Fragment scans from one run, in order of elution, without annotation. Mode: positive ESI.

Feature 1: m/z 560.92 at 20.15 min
247.2470 [7] 264.2457 [9] 275.3064 [10] 299.2104 [6] 306.3442 [10] 313.1058 [5] 320.9445 [5] 335.1626 [7] 350.0692 [13] 352.4038 [8] 358.3002 [6] 393.3267 [7] 417.4296 [14] 421.0637 [5] 438.2283 [7] 443.0677 [6] 445.4485 [36] 472.2803 [16] 476.3162 [8] 487.2224 [100] 487.8978 [72] 516.9087 [10] 517.8288 [8] 524.4385 [11] 528.7013 [23] 532.1229 [6] 542.3952 [22] 543.5138 [10]

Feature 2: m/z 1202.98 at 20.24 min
1055.0720 [16] 1055.8038 [100] 1056.7490 [54] 1057.8967 [14] 1143.7722 [28] 1144.8427 [10]

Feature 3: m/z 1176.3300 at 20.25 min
997.3928 [5] 1011.4979 [4] 1028.1207 [42] 1028.7865 [100] 1029.7510 [100] 1030.7556 [32] 1100.9668 [7] 1142.4623 [6]

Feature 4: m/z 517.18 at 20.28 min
174.1556 [7] 244.1624 [4] 264.0897 [5] 280.2728 [8] 291.1715 [10] 317.3161 [10] 325.8888 [9] 348.4131 [15] 355.4379 [11] 362.3502 [8] 388.8509 [5] 444.1630 [5] 458.2172 [9] 461.2439 [30] 473.2148 [10] 479.5255 [17] 484.4858 [8] 485.5699 [20] 488.3269 [100] 489.0541 [18] 498.2984 [20] 499.2934 [64] 500.3054 [27] 501.5057 [22]

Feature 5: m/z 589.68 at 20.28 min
196.0446 [7] 515.7391 [37] 516.4449 [100] 529.1567 [6] 545.4444 [11] 557.5266 [9] 571.2672 [4] 573.3032 [18]

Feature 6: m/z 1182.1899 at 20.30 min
568.2333 [31] 678.2455 [32] 728.4559 [50] 766.7878 [11] 872.6855 [10] 909.1539 [14] 924.0546 [39] 943.6495 [26] 958.2250 [7] 983.7119 [9] 985.5883 [14] 996.3925 [41] 1004.3367 [56] 1031.8181 [5] 1032.6915 [39] 1035.4677 [94] 1054.5131 [11] 1063.4719 [28] 1111.5466 [29] 1123.5592 [96] 1136.7063 [12] 1142.8951 [100] 1145.1318 [33] 1164.7311 [41]

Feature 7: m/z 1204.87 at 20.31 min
1056.0176 [10] 1057.0629 [40] 1057.8448 [100] 1058.7888 [26] 1059.7539 [5]

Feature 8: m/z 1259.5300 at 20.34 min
1111.8031 [38] 1112.9592 [33] 1114.0471 [7] 1199.1803 [7] 1199.7946 [100] 1200.7828 [13] 1201.8842 [14]

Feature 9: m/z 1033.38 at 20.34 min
378.4288 [19] 536.4851 [20] 539.4686 [17] 591.8627 [23] 608.9839 [19] 610.1898 [47] 616.5197 [19] 617.2833 [17] 648.6677 [21] 680.0219 [26] 681.2183 [34] 712.0265 [29] 743.6025 [21] 758.2803 [27] 790.6522 [24] 807.7990 [21] 840.1439 [33] 841.8259 [24] 872.0972 [54] 903.9047 [47] 904.5176 [35] 936.3275 [41] 967.8989 [38] 968.5731 [100] 981.9764 [62] 999.8835 [69] 1000.6423 [64] 1014.2976 [30]

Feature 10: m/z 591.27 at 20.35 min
312.2586 [61] 313.3891 [14] 324.2981 [16] 352.2722 [5] 471.2478 [6] 489.3368 [5] 513.2742 [4] 514.5822 [4] 516.7114 [5] 517.7565 [37] 521.4161 [5] 530.8576 [9] 531.5285 [100] 533.4175 [4] 541.5264 [8] 542.3224 [4] 546.2734 [4] 547.3325 [7] 558.2694 [20] 559.4592 [51] 572.3380 [10] 573.2444 [7] 581.1046 [9]

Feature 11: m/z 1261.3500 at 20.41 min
1113.0939 [14] 1113.8170 [100] 1114.8333 [42] 1115.9817 [6] 1201.7467 [19]

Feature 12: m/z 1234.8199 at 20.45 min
1070.0437 [6] 1070.7456 [4] 1074.8824 [15] 1085.7518 [14] 1087.0828 [41] 1087.7971 [100] 1088.5823 [74] 1089.5695 [13] 1101.9348 [4] 1128.2776 [5] 1129.8770 [6] 1159.6913 [5] 1174.7213 [8] 1190.8517 [5] 1202.2003 [7]

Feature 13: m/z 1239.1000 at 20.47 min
522.1117 [6] 676.2131 [4] 739.3615 [4] 843.4954 [8] 930.7507 [9] 931.5502 [6] 932.5167 [9] 960.9098 [9] 1001.0835 [5] 1001.8910 [10] 1007.3677 [6] 1033.4315 [8] 1059.5544 [32] 1091.1978 [100] 1200.9547 [5] 1201.8165 [18] 1205.6530 [4] 1221.7048 [7]

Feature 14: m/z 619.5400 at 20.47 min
237.0918 [6] 242.0901 [4] 305.7541 [8] 327.3614 [5] 341.1283 [5] 353.3283 [7] 362.3422 [9] 379.3843 [8] 461.5583 [7] 472.4886 [7] 486.2859 [8] 488.7447 [9] 497.4189 [6] 503.6133 [6] 504.5094 [5] 515.6286 [4] 519.3119 [8] 529.1277 [7] 529.8709 [6] 530.6021 [12] 545.6207 [100] 546.4299 [76] 555.0193 [6] 586.1134 [7] 587.4601 [19] 597.3071 [7] 601.3915 [14] 602.9382 [29]

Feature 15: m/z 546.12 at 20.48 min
191.9441 [14] 206.2441 [6] 275.2645 [29] 308.1346 [6] 358.3212 [13] 386.1947 [19] 387.1573 [20] 389.9722 [8] 408.8078 [25] 421.3877 [33] 444.5413 [30] 457.4050 [38] 458.4015 [10] 459.2117 [28] 471.4811 [41] 484.4059 [29] 500.4460 [37] 501.7585 [65] 502.6615 [42] 503.3699 [13] 513.5632 [100] 514.5159 [73] 515.6733 [7] 516.4561 [10] 517.3403 [58] 518.5660 [12] 527.8733 [53] 528.6276 [76]

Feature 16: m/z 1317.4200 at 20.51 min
1169.8055 [7] 1170.7136 [8] 1190.5128 [5] 1257.7213 [100] 1258.7477 [41] 1259.8420 [99]

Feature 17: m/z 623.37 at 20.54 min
220.9465 [8] 238.3000 [11] 275.1310 [10] 325.3189 [17] 350.3659 [15] 355.2986 [21] 382.3077 [25] 389.2818 [14] 413.0761 [11] 441.6970 [11] 450.8213 [35] 485.2919 [11] 494.4871 [12] 495.5228 [13] 507.6203 [15] 511.4027 [26] 533.5596 [11] 536.2429 [17] 551.5410 [15] 563.5027 [44] 564.5777 [13] 567.2620 [17] 573.1962 [10] 577.4921 [12] 587.4594 [21] 604.3066 [48] 605.1945 [100] 606.5851 [13]

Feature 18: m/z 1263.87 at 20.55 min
1114.1119 [6] 1115.0955 [31] 1115.8762 [100] 1116.7894 [36] 1117.8311 [7]

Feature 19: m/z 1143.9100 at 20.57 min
997.0551 [10] 997.7562 [100] 998.7396 [47]

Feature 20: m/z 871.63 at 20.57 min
533.3226 [51] 592.4755 [25] 593.3575 [100]

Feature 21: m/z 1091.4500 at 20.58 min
445.3750 [29] 446.3887 [15] 468.2201 [42] 495.1909 [51] 605.5101 [75] 631.7120 [69] 668.7396 [8] 707.0845 [56] 719.8951 [25] 827.9515 [20] 901.5397 [48] 914.3062 [9] 942.6918 [40] 944.7899 [100] 945.7421 [5] 955.7992 [62] 1057.3540 [24] 1058.7528 [33]

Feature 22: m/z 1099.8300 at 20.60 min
912.6124 [11] 913.7756 [5] 926.6511 [5] 953.6669 [100] 954.8057 [33] 972.0114 [26] 972.8295 [95] 1037.7980 [4] 1067.7017 [30] 1068.8098 [25] 1099.8204 [5]

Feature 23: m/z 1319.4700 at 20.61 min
1171.8257 [33] 1172.8713 [19] 1173.9349 [7] 1259.2349 [9] 1259.8411 [100] 1260.8148 [69]

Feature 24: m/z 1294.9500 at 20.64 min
705.5363 [37] 761.2332 [18] 827.2391 [22] 847.3452 [25] 906.4946 [36] 944.7587 [16] 956.5027 [29] 985.7032 [49] 1036.6272 [21] 1116.8363 [31] 1119.9340 [24] 1129.2382 [100] 1130.7438 [40] 1131.8143 [25] 1135.8098 [35] 1145.7122 [38] 1146.8956 [39] 1147.9266 [69] 1159.5129 [24] 1190.1215 [18] 1222.9579 [21] 1236.9454 [23] 1244.2290 [17] 1245.3276 [70] 1251.4486 [18] 1257.9829 [30] 1258.8896 [28] 1261.5387 [35]

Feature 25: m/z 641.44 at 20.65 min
221.0852 [8] 223.2039 [8] 257.0024 [6] 283.3196 [6] 323.0839 [8] 351.3649 [6] 355.1298 [8] 359.2457 [11] 377.2211 [8] 483.3202 [7] 497.3603 [6] 507.4747 [9] 525.3141 [6] 545.4559 [14] 548.4086 [12] 549.1882 [60] 553.4401 [15] 562.7430 [6] 563.4933 [19] 565.3111 [16] 567.5261 [8] 581.4321 [46] 597.4304 [14] 605.2872 [7] 608.3229 [15] 609.2312 [6] 622.2904 [49] 623.4319 [100]

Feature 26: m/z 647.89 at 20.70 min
302.3741 [6] 335.2628 [9] 355.4355 [11] 369.0565 [8] 378.3218 [5] 509.3436 [6] 536.6404 [7] 539.5295 [6] 544.5422 [7] 561.4877 [6] 564.3333 [5] 566.2003 [8] 568.5172 [9] 573.8857 [52] 574.7847 [6] 586.9877 [7] 588.0625 [10] 601.3141 [6] 604.7422 [5] 611.5544 [6] 612.8610 [5] 615.2175 [5] 616.1628 [23] 618.6052 [7] 629.2375 [100] 630.3100 [22] 631.2301 [6] 632.5795 [11]

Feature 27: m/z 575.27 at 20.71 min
276.2245 [11] 291.9635 [9] 308.6763 [8] 320.1915 [20] 334.3255 [26] 352.0733 [38] 374.2805 [16] 381.3562 [10] 390.3531 [9] 426.4368 [41] 470.4560 [15] 484.7220 [23] 491.5683 [21] 499.5741 [19] 501.6878 [8] 515.7244 [10] 519.4108 [19] 528.6420 [7] 531.1042 [19] 536.9482 [16] 539.0173 [36] 543.4683 [15] 545.3737 [10] 546.6304 [12] 547.5519 [13] 556.1635 [100] 557.6189 [65] 560.2958 [18]

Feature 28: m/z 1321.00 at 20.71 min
1172.1143 [19] 1172.9216 [100] 1173.8707 [47] 1174.8965 [14]

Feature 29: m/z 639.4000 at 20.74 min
551.4419 [27] 552.3167 [100] 579.2941 [32] 607.2045 [30] 621.2878 [13]

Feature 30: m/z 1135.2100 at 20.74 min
482.8321 [33] 527.3733 [13] 549.2383 [28] 640.4827 [15] 672.9847 [33] 779.6324 [15] 843.2220 [18] 860.7468 [39] 891.1012 [62] 933.6287 [16] 971.8315 [64] 985.9227 [20] 988.1516 [66] 989.6658 [39] 1017.6500 [17] 1042.6785 [50] 1048.5155 [16] 1052.0065 [50] 1083.4380 [37] 1084.6007 [14] 1099.0081 [37] 1101.3387 [18] 1102.2472 [100] 1102.9109 [40] 1112.6312 [15] 1115.0905 [30] 1116.6327 [46] 1117.7389 [20]

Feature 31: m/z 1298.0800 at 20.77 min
926.2411 [5] 958.0966 [7] 989.6254 [6] 1021.7925 [9] 1086.4952 [7] 1117.6156 [10] 1118.3141 [43] 1149.6881 [41] 1150.3270 [100]

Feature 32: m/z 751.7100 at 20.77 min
495.3663 [100] 496.3351 [17] 497.3256 [45] 498.3151 [10]

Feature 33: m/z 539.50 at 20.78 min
407.2697 [5] 421.4395 [7] 423.2872 [4] 437.3969 [10] 438.3553 [6] 448.3812 [4] 451.3216 [24] 452.2998 [7] 466.3741 [10] 467.3639 [7] 477.3740 [100] 478.3875 [33] 494.7920 [15] 495.3924 [92] 496.4150 [39] 503.3703 [31] 504.4153 [10] 509.5948 [4] 510.3287 [36] 511.3409 [22] 521.3193 [60] 522.3453 [32] 524.4468 [5]

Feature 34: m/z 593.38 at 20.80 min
465.2537 [16] 531.1675 [4] 532.3085 [5] 536.3835 [13] 537.2528 [57] 538.2510 [25] 547.3102 [14] 548.4027 [4] 564.4335 [15] 565.2397 [100] 566.2172 [32]

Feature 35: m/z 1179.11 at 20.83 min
625.2211 [4] 743.8775 [6] 780.9250 [4] 881.7533 [14] 901.3395 [5] 942.5447 [4] 951.3240 [4] 984.6860 [4] 997.8792 [11] 1004.2385 [5] 1029.1478 [6] 1032.5356 [5] 1058.6710 [5] 1068.7936 [6] 1109.0105 [4] 1109.9114 [5] 1116.6460 [5] 1117.5361 [4] 1119.5885 [21] 1127.7535 [34] 1128.9351 [13] 1130.0286 [6] 1133.3892 [7] 1141.6517 [100] 1142.6115 [84] 1143.6471 [47] 1146.6100 [20] 1160.0323 [13]

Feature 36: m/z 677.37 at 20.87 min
270.0039 [12] 310.7860 [14] 409.4377 [25] 417.4709 [18] 441.1823 [14] 465.1983 [21] 496.3374 [17] 504.9107 [9] 521.4978 [11] 533.1161 [15] 535.4632 [18] 548.4833 [14] 550.5978 [8] 560.6721 [12] 588.2576 [24] 590.1155 [14] 600.8408 [11] 603.3356 [21] 616.0620 [31] 617.7220 [13] 619.1411 [11] 633.5148 [16] 640.3808 [10] 641.5009 [18] 645.3135 [14] 658.3418 [55] 659.4131 [100] 667.2822 [12]

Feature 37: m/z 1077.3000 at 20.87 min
496.0183 [15] 604.2833 [14] 655.4991 [14] 693.4038 [47] 706.1882 [18] 724.1310 [35] 725.4306 [19] 769.1077 [15] 788.3051 [22] 789.2786 [14] 802.4052 [29] 833.3402 [13] 852.7794 [37] 866.1852 [32] 884.0776 [31] 884.9064 [18] 898.8430 [17] 916.5671 [21] 930.8969 [22] 962.2614 [15] 980.4093 [24] 1012.5930 [23] 1015.9376 [13] 1026.5833 [33] 1042.7866 [15] 1044.1700 [100] 1045.7312 [18] 1058.6302 [37]

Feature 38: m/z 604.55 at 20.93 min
328.3396 [5] 346.3909 [8] 364.2211 [24] 366.4296 [5] 442.1564 [5] 465.2364 [7] 483.8813 [4] 486.2335 [5] 500.3994 [21] 501.2046 [5] 516.3362 [13] 518.1658 [6] 521.7943 [9] 526.3846 [13] 528.3220 [26] 529.3108 [12] 543.2120 [6] 544.1646 [9] 545.2850 [12] 546.4768 [13] 572.4125 [7] 573.2474 [6] 575.0201 [9] 586.4921 [100] 589.1064 [4]

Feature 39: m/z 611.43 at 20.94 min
504.4876 [5] 533.5736 [8] 534.4020 [37] 535.3640 [18] 536.5121 [13] 537.3657 [66] 538.3438 [28] 550.4421 [23] 551.3204 [100] 552.3212 [48] 564.4160 [10] 565.5883 [13] 566.3794 [41] 567.3202 [34] 592.3461 [52] 593.3119 [24]

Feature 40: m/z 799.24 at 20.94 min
267.3177 [14] 438.7911 [23] 493.4887 [19] 497.3521 [69] 524.2129 [14] 531.6715 [17] 543.3892 [45] 595.6863 [65] 597.4255 [21] 613.3837 [13] 622.5657 [22] 624.8159 [13] 633.1089 [16] 653.5528 [53] 705.2721 [24] 717.1550 [17] 724.3271 [19] 726.8002 [12] 738.7107 [46] 739.5664 [16] 760.3475 [23] 766.3242 [75] 767.3827 [29] 771.0107 [28] 780.6614 [100] 781.4310 [21] 782.0343 [31] 791.1326 [13]

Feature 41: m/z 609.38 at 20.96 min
533.3808 [35] 536.2943 [61] 537.2983 [6] 548.3412 [11] 549.5046 [14] 550.3402 [100] 551.2957 [11] 563.3522 [9] 565.3099 [37] 566.4286 [4] 591.3678 [46] 592.3673 [4]

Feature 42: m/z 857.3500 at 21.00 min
492.1406 [71] 538.3209 [46] 549.4523 [29] 555.3024 [50] 570.1240 [50] 579.3582 [31] 629.7283 [35] 632.5554 [28] 647.4822 [27] 669.8925 [41] 694.5175 [29] 698.2837 [52] 738.2920 [38] 761.6014 [35] 769.6229 [30] 774.5216 [51] 793.4124 [63] 795.6649 [31] 796.4088 [31] 797.1066 [47] 806.4591 [37] 807.6667 [27] 811.3342 [27] 812.1860 [53] 824.5205 [100] 825.4269 [51] 838.3943 [57] 839.4528 [94]

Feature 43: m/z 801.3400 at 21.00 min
481.0545 [9] 497.8102 [12] 513.4831 [8] 517.1815 [8] 545.0720 [16] 558.6786 [9] 577.1422 [33] 596.6929 [10] 607.9985 [20] 608.8658 [16] 640.0463 [9] 640.8928 [13] 641.5455 [20] 665.7406 [9] 703.7817 [10] 736.3845 [16] 738.8854 [9] 742.6702 [8] 743.5227 [8] 745.7030 [8] 747.5837 [9] 750.0720 [10] 757.5741 [10] 764.6926 [18] 768.2906 [100] 769.2882 [9] 782.2506 [62] 783.2520 [20]

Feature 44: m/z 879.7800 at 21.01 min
277.2715 [4] 347.1996 [14] 663.5615 [13] 664.6525 [5] 692.5134 [13] 693.5668 [5] 706.4867 [4] 720.4313 [11] 721.8261 [4] 752.6268 [10] 803.7542 [13] 804.6921 [6] 817.5969 [12] 818.6376 [5] 847.0106 [8] 847.6394 [100] 848.6315 [47] 861.6453 [7]

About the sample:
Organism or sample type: Okeania lorea
MS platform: LTQ Advantage Max spectrometer
Study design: Cyanobacterial samples identified as Okeania lorea were analysed by LC-MS/MS for GNPS molecular networking.
Method: LTQ Advantage Max
Project: Cyanobacteria, Okeania lorea
Accession: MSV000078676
